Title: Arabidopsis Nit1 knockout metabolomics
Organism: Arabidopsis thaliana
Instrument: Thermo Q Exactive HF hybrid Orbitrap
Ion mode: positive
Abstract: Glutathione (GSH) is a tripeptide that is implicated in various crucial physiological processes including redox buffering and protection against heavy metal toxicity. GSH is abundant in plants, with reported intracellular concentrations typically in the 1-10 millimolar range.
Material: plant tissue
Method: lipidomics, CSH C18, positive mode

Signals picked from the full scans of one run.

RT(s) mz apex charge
220 804.5400 5.1e5 1
220 849.4519 3.4e5 1
220 832.5262 2.4e6 1
220 950.6368 2.3e6 1
220 455.3503 1.2e6 1
220 688.4926 1.1e6 1
220 776.5239 1.1e6 -
220 794.5326 9.3e5 1
220 837.4808 5.9e5 1
220 697.6593 5.7e5 -
220 479.3738 3.5e5 -
220 398.3744 3.4e5 -
221 383.4000 1.5e6 1
221 788.5425 1.1e6 1
221 382.3798 9.0e5 1
221 800.5803 8.8e5 -
221 355.3687 4.8e5 -
221 321.3156 4.3e5 -
221 476.3296 3.8e5 -
221 381.2986 3.4e5 -
221 141.0006 3.9e6 -
221 410.7785 3.4e6 2
221 571.4372 1.2e6 1
221 214.0994 1.0e6 -
221 853.4857 5.5e5 1
221 214.0741 4.6e5 -
222 786.5735 2.6e6 1
222 957.5562 2.4e6 1
222 850.5971 2.4e6 1
222 571.4729 1.2e6 1
222 845.5036 1.2e6 1
222 848.5306 1.1e6 1
222 952.5998 1.0e6 -
222 796.5472 9.6e5 1
222 840.5457 9.2e5 1
222 425.8020 8.3e5 2
222 777.5271 7.1e5 -
222 874.5579 6.9e5 1
222 607.4937 6.2e5 -
222 831.5027 4.8e5 -
222 771.4454 4.2e5 -
222 800.5435 4.0e5 -
222 194.1213 3.7e5 -
222 778.5232 4.1e6 1
222 589.4837 3.6e6 1
222 714.5082 1.3e6 1
222 569.4576 1.3e6 1
222 798.5655 1.3e6 1
222 805.4608 1.1e6 1
222 784.5506 9.3e5 1
222 789.5094 7.4e5 1
222 801.5848 4.0e5 -
222 769.5470 3.9e5 -
222 754.5012 3.7e5 -
223 758.4989 2.1e6 1
223 787.5003 1.6e6 1
223 366.2644 9.7e5 1
223 763.4538 9.5e5 1
223 793.4874 8.1e5 1
223 435.3473 7.5e5 -
223 782.5387 6.3e5 1
223 741.4717 5.3e5 1
223 824.5807 4.1e5 1
223 702.2148 2.1e6 1
223 786.5055 1.4e6 -
223 437.3462 6.0e5 -
223 144.1749 3.2e5 -
224 324.2173 3.3e6 1
224 422.3998 1.8e6 1
224 187.0578 5.3e5 -
224 188.0550 5.1e5 -
224 233.1124 4.9e5 -
224 940.6006 3.0e6 1
224 863.4964 2.1e6 1
224 236.0741 7.8e5 -
224 885.4781 7.1e5 1
224 474.4314 7.1e5 -
224 130.0654 5.2e5 -
224 790.5499 3.6e5 -
225 730.5033 1.3e6 1
225 403.3001 1.1e6 1
225 902.5804 3.5e5 -
225 857.5188 3.1e6 -
225 879.5012 2.1e6 1
225 533.4145 5.1e5 -
225 901.4822 4.5e5 -
225 137.8537 3.7e5 -
225 583.4374 3.3e5 -
226 646.4450 4.9e5 1
226 512.4318 3.5e5 -
226 146.0636 3.3e5 -
226 389.7549 3.2e5 2
226 772.5499 3.3e6 1
226 306.2794 2.9e6 1
226 409.3293 1.9e6 1
226 726.5080 1.7e6 1
226 808.5501 1.5e6 -
226 404.3738 1.3e6 1
226 613.4267 1.0e6 1
226 387.3475 1.0e6 1
226 567.4208 9.8e5 -
226 785.5843 9.1e5 1
226 832.6067 8.8e5 1
226 684.4305 8.1e5 1
226 776.5811 7.9e5 1
226 816.5384 6.5e5 1
226 389.1347 6.5e5 -
226 784.5143 5.7e5 -
226 860.6002 5.1e5 1
226 595.4726 4.5e5 -
227 337.2741 3.8e6 1
227 722.5131 1.4e6 1
227 757.5506 1.2e6 1
227 776.5199 1.1e6 1
227 714.5079 6.4e5 1
227 431.3523 6.0e5 1
227 404.7783 6.1e5 2
227 784.4859 5.0e5 1
227 820.5217 4.6e5 -
228 585.4123 3.9e6 1
228 383.3677 2.7e6 1
228 580.4581 2.6e6 1
228 559.4367 1.4e6 1
228 759.4452 8.8e5 1
228 796.5502 8.3e5 1
228 159.0112 5.5e5 -
228 1147.8368 5.2e5 1
228 506.4214 4.5e5 1
228 209.0810 4.2e5 -
228 653.4003 3.5e5 -
228 408.7736 3.3e5 2
228 952.6000 3.3e5 1
228 734.4985 1.0e6 1
228 545.4572 9.6e5 1
228 957.5561 7.5e5 1
228 724.4918 7.4e5 -
228 739.4554 4.9e5 -
228 247.1669 4.9e5 -
228 559.4727 4.2e5 -
229 782.4978 1.3e6 1
229 464.3739 1.2e6 1
229 131.1625 1.1e6 -
229 441.2980 9.7e5 1
229 632.3952 6.2e5 1
229 722.4771 5.8e5 1
229 795.5018 4.1e5 -
229 760.5131 1.1e6 1
229 571.4725 7.2e5 1
229 302.1449 5.2e5 -
230 159.0305 8.1e5 -
230 230.1405 3.3e5 -
230 188.1275 1.4e6 -
230 188.1328 8.6e5 -
230 949.5300 7.9e5 1
230 884.5568 7.7e5 1
230 804.5393 6.5e5 1
230 188.3783 6.1e5 -
230 233.3848 5.0e5 -
230 816.5761 4.1e5 -
230 188.3836 3.9e5 -
230 233.3920 3.4e5 -
231 163.1330 1.6e6 -
231 214.0802 1.3e6 -
231 956.6318 9.3e5 1
231 710.4778 8.4e5 -
231 809.5593 7.1e5 -
231 232.1459 5.1e5 -
231 228.1052 4.7e5 -
231 1004.5485 3.8e5 -
231 212.0745 3.6e5 -
231 141.0006 3.7e6 -
231 214.1021 1.2e6 -
231 216.0947 8.6e5 -
231 219.0478 6.3e5 -
232 818.5550 1.8e6 -
232 791.5404 4.0e6 -
232 834.6142 1.8e6 -
232 711.4815 1.1e6 -
232 146.3600 3.9e6 -
232 765.4273 2.7e6 -
232 305.2112 2.0e6 -
232 475.3425 1.9e6 -
232 131.0856 7.3e5 -
233 146.3637 3.2e6 -
233 333.2425 2.6e6 -
233 261.2216 1.8e6 -
233 765.9190 1.6e6 -
233 731.5012 7.7e5 -
233 233.1902 3.1e6 -
233 353.2686 1.7e6 -
233 146.6109 1.6e6 -
233 489.3569 9.5e5 -
234 337.2740 2.6e6 -
234 597.4873 2.5e6 -
234 309.2426 2.5e6 -
234 146.6143 1.3e6 -
234 501.3584 7.8e5 -
234 191.8817 5.4e5 -
234 602.4776 3.5e6 -
234 469.2801 2.1e6 -
